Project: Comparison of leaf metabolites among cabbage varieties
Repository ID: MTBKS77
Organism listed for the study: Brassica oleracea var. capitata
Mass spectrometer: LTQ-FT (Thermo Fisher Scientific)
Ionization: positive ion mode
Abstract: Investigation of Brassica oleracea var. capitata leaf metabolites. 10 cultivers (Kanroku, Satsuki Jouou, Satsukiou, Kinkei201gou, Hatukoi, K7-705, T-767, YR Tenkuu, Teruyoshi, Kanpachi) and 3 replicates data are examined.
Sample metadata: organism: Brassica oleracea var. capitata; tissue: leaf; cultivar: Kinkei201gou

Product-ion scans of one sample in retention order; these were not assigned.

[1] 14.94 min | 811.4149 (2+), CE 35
# Peak m/z	Intensity [%]
308.2585	3
456.1432	2
665.8130	6
666.5013	10
680.1456	42
680.9808	10
722.7463	11
723.4859	5
728.1290	6
736.7600	100
737.5469	22
788.2788	20
789.2205	7
793.2499	3
793.8882	7
801.9077	4
994.4764	3
995.4992	3
1065.5052	4
1066.4810	6
1164.5583	10
1165.5975	17
1166.5699	3
1221.6178	4
1222.5789	7
1223.5718	3

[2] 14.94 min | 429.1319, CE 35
# Peak m/z	Intensity [%]
146.0977	100
307.3421	4
307.9837	8

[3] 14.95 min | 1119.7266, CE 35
# Peak m/z	Intensity [%]
339.3058	61
475.3058	24
765.0770	22
1101.5222	100
1102.9467	99

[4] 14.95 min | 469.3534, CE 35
# Peak m/z	Intensity [%]
186.2244	9
221.2818	9
241.1029	24
273.1804	15
277.1629	6
285.0985	5
288.9774	9
291.0407	16
308.1702	4
335.3960	13
337.2567	5
338.3957	37
340.1992	50
345.0021	23
350.6650	24
352.0735	17
364.3847	8
368.6657	75
378.0193	15
378.9759	32
402.2102	5
406.3279	12
409.2558	100
416.3861	6
425.4032	19
427.4665	4
430.8331	13
437.4256	11
438.8030	55
440.7545	9
446.8822	62
451.3046	57
451.9963	23

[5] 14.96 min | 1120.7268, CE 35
# Peak m/z	Intensity [%]
468.2284	9
556.4329	4
678.2671	6
723.8787	10
758.1459	16
765.4698	3
766.0785	13
769.5286	6
784.2678	7
789.8799	17
807.7480	4
835.1768	4
858.1968	9
867.7638	5
877.6661	7
890.2952	22
989.8766	100
1006.7195	8
1008.2959	11
1010.5260	21
1036.6058	23
1077.9658	8
1092.8453	5
1093.5195	17

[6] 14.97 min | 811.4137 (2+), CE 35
# Peak m/z	Intensity [%]
308.2104	4
439.1810	2
456.1959	4
538.2242	3
666.0809	21
666.9359	3
671.2872	2
680.0900	77
681.0017	14
722.7729	16
723.6398	4
727.6639	7
728.5080	4
736.3590	86
737.0084	100
788.1545	31
789.0892	5
793.2665	12
794.0455	8
801.3931	3
802.0709	8
994.3875	6
995.4475	3
1065.4722	12
1066.5656	6
1164.5542	22
1165.5800	18
1166.5140	4
1221.5994	8
1222.5718	9
1223.5038	2

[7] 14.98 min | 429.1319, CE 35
# Peak m/z	Intensity [%]
146.0814	100
307.1518	3
308.0431	11

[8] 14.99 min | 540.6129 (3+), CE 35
# Peak m/z	Intensity [%]
186.4330	10
216.2719	4
248.0462	5
296.1423	4
310.0270	2
334.1698	31
379.1714	100
384.2863	3
392.9526	5
404.1177	5
407.2444	3
411.0700	7
442.5077	7
468.3618	11
470.2444	4
478.1508	6
480.4431	8
491.6230	7
494.9742	5
496.3303	11
505.4459	2
516.8574	21
522.1962	7
523.0729	6
524.0782	2
532.3137	13
563.5409	4
681.1276	4
736.5174	29
1094.3904	10

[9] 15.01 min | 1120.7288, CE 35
# Peak m/z	Intensity [%]
573.3711	35
765.1418	4
769.4981	5
777.6825	11
778.8311	11
835.6295	47
878.4974	19
889.8712	17
922.5043	9
964.3872	4
973.5327	12
978.1423	34
990.1182	100
991.4852	13
1025.3167	30
1062.8948	21
1077.4054	34
1093.9050	33

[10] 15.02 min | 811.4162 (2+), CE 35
# Peak m/z	Intensity [%]
308.2695	3
456.2170	2
666.1851	13
666.9896	3
671.6563	2
680.2891	52
681.4648	4
722.7448	12
723.3809	3
727.8846	5
728.6418	3
736.7062	100
737.4850	28
788.2025	20
789.0727	6
793.2762	6
793.9501	5
801.7134	6
994.5131	3
995.4741	2
1065.4624	5
1066.4801	6
1164.5619	10
1165.5759	11
1166.5583	6
1221.6306	5
1222.5570	6
1223.5193	3

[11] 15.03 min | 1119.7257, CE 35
# Peak m/z	Intensity [%]
410.1913	100
810.8143	57
1020.9929	43

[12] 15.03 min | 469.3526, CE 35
# Peak m/z	Intensity [%]
199.0471	16
295.1256	40
296.3697	5
325.3990	19
356.0979	21
370.7187	24
371.3600	15
393.9033	12
398.3466	6
412.2378	6
419.1137	16
420.3575	11
421.9604	31
423.8829	20
427.7845	7
443.8259	17
451.3636	100
452.1774	18
457.4682	35

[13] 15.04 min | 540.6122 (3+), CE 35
# Peak m/z	Intensity [%]
195.2668	3
212.1609	6
215.1258	5
256.6017	11
268.1768	3
309.8511	8
327.6087	6
334.1275	2
340.9593	6
361.2418	3
366.5886	6
377.7728	10
379.1555	100
389.0270	3
411.0891	19
443.5370	4
450.7039	4
453.6289	16
471.9853	3
481.1334	9
488.3770	10
496.1983	24
497.2706	7
505.6859	14
511.1096	9
519.3703	25
522.2570	8
523.3001	32
524.0764	6
531.1866	10
632.6063	8
736.4502	6
738.8898	4
835.4094	8
864.3616	6
892.3388	13

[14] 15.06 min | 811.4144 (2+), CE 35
# Peak m/z	Intensity [%]
308.2927	2
666.1862	11
666.8883	4
679.8439	17
680.4661	36
681.4910	3
722.7303	11
723.4767	3
727.9950	5
736.6742	100
737.5007	25
780.2579	2
788.2376	14
789.0835	8
793.2304	6
794.0091	6
801.9202	7
994.4033	3
995.3864	2
1065.4399	3
1066.5712	6
1067.5294	2
1164.5500	12
1165.5696	13
1166.5333	4
1221.5215	5
1222.5824	6

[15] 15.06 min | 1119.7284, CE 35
# Peak m/z	Intensity [%]
741.2210	15
828.6362	22
945.7284	24
1075.4482	14
1091.7659	100
1092.6667	79

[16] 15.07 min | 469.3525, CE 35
# Peak m/z	Intensity [%]
140.9867	11
158.1757	18
177.1405	14
187.1777	5
193.9711	42
213.0724	7
220.8511	26
304.3214	20
315.1823	13
320.3879	57
322.9550	18
340.2803	18
343.1969	9
346.8301	10
352.3074	19
353.4146	21
371.4067	14
377.2372	33
384.0470	21
394.9425	15
397.2198	4
401.8163	46
412.7019	42
417.7788	9
423.4854	13
431.2557	7
433.1967	22
435.3145	34
438.7540	12
440.4755	100
441.4193	22
450.8552	13
452.3745	35
459.7704	33

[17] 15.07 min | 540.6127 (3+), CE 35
# Peak m/z	Intensity [%]
156.0285	3
301.1413	6
311.2166	3
354.3155	2
360.1863	2
379.1808	41
397.1760	4
409.1586	13
411.0079	5
412.3057	7
426.1171	3
440.0975	10
446.6726	6
449.1958	7
478.3408	6
482.4376	19
485.3268	10
491.5468	16
497.3549	14
509.7089	9
522.9480	21
528.4376	19
659.4370	8
661.2800	2
679.9385	9
705.3630	7
736.6241	100
737.5118	8
872.7571	2
1136.9392	3
1137.8862	5

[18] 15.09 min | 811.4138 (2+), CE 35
# Peak m/z	Intensity [%]
308.2851	2
456.2491	2
666.1258	14
671.1694	2
680.1426	49
680.9426	5
722.6925	9
723.4966	3
727.7639	5
736.6148	100
737.4636	21
788.2232	21
789.1217	5
793.4260	5
794.0352	5
801.7612	4
994.4026	3
995.3917	3
1065.4562	6
1066.4976	5
1164.4000	13
1165.5574	14
1166.5870	5
1221.6641	6
1222.6881	5

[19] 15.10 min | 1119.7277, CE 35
# Peak m/z	Intensity [%]
810.5178	19
1075.6544	100
1092.4678	45

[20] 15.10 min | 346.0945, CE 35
# Peak m/z	Intensity [%]
122.1033	37
181.1232	5
182.1120	8
183.1149	4
184.1544	11
213.1357	12
225.1594	100
229.9319	7
257.1916	2
278.0744	11
302.2087	4
318.1288	3
322.6750	2
328.0416	19

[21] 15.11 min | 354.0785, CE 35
# Peak m/z	Intensity [%]
177.1328	9
207.9362	14
225.0504	100
279.0235	10
336.1109	2

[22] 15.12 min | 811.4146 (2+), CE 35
# Peak m/z	Intensity [%]
308.2640	3
439.2264	2
456.2698	2
665.8713	11
666.5875	11
671.3951	2
679.6519	2
680.2949	65
681.3912	3
722.7558	18
723.5648	3
727.7943	5
728.4073	3
736.6741	100
737.4988	29
780.1454	2
788.1750	17
789.0659	7
793.2415	6
793.9644	6
801.7162	5
802.4536	3
994.5131	3
995.4727	4
1065.4690	6
1066.4468	7
1164.5148	15
1165.5321	17
1166.6052	5
1221.5487	5
1222.5944	6
1223.7207	3

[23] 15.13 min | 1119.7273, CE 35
# Peak m/z	Intensity [%]
669.3041	97
795.1724	80
811.1243	45
833.3687	40
856.6830	100
878.8173	34

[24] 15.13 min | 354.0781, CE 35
# Peak m/z	Intensity [%]
130.1072	3
177.1120	9
207.9937	13
224.9834	100
279.0432	11

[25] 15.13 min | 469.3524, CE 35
# Peak m/z	Intensity [%]
187.1079	14
204.2188	20
220.2242	18
259.1241	13
261.0363	17
294.1709	14
295.0397	38
302.8101	28
319.9056	15
320.7973	13
328.1074	13
330.1655	37
340.2981	100
355.1577	58
365.2902	19
367.1200	23
371.0036	32
372.8082	29
379.6831	20
382.0823	33
394.1981	17
403.7895	34
405.0298	24
406.1161	26
407.4448	14
423.7269	22
424.4615	16
426.2072	26
432.2254	31
434.3696	16
437.3083	35
450.7270	67
451.3365	36
453.7366	33
457.8297	53
462.3707	19

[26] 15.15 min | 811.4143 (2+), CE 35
# Peak m/z	Intensity [%]
456.2768	2
555.2112	2
626.3760	2
666.1252	12
667.0344	3
679.8599	17
680.4907	38
681.4681	4
722.7463	12
723.5455	3
727.8312	4
728.5451	3
736.6971	100
737.4645	23
780.2820	2
787.8723	5
788.5507	17
793.6042	14
801.7101	4
802.4034	2
994.4588	3
995.4876	4
1065.5143	6
1066.5127	6
1164.4897	13
1165.5015	15
1166.5818	3
1221.6301	4
1222.7091	6
1223.8054	3

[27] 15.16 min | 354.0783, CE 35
# Peak m/z	Intensity [%]
130.0993	3
177.0717	7
207.9581	14
225.0010	100
279.1448	11

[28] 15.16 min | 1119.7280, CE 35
# Peak m/z	Intensity [%]
657.3160	100
671.7665	20
971.6757	38

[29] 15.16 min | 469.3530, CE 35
# Peak m/z	Intensity [%]
140.9042	14
199.1078	19
203.1419	14
259.1116	27
277.1159	21
283.1656	14
292.1571	15
297.3407	13
299.1508	30
300.0043	23
307.1078	29
328.0561	10
335.1684	16
340.1131	33
340.7489	11
346.1982	26
361.8929	10
374.2520	32
377.0512	16
379.1897	45
383.0731	16
390.7440	17
396.2961	19
403.9427	74
405.2115	21
410.1734	19
418.0915	28
423.0336	35
423.9377	16
425.2004	17
425.9250	32
444.0106	56
447.3876	35
451.1180	100
452.2086	16
459.4785	79

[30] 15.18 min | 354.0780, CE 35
# Peak m/z	Intensity [%]
177.0709	9
208.0166	13
225.0355	100
279.1434	12
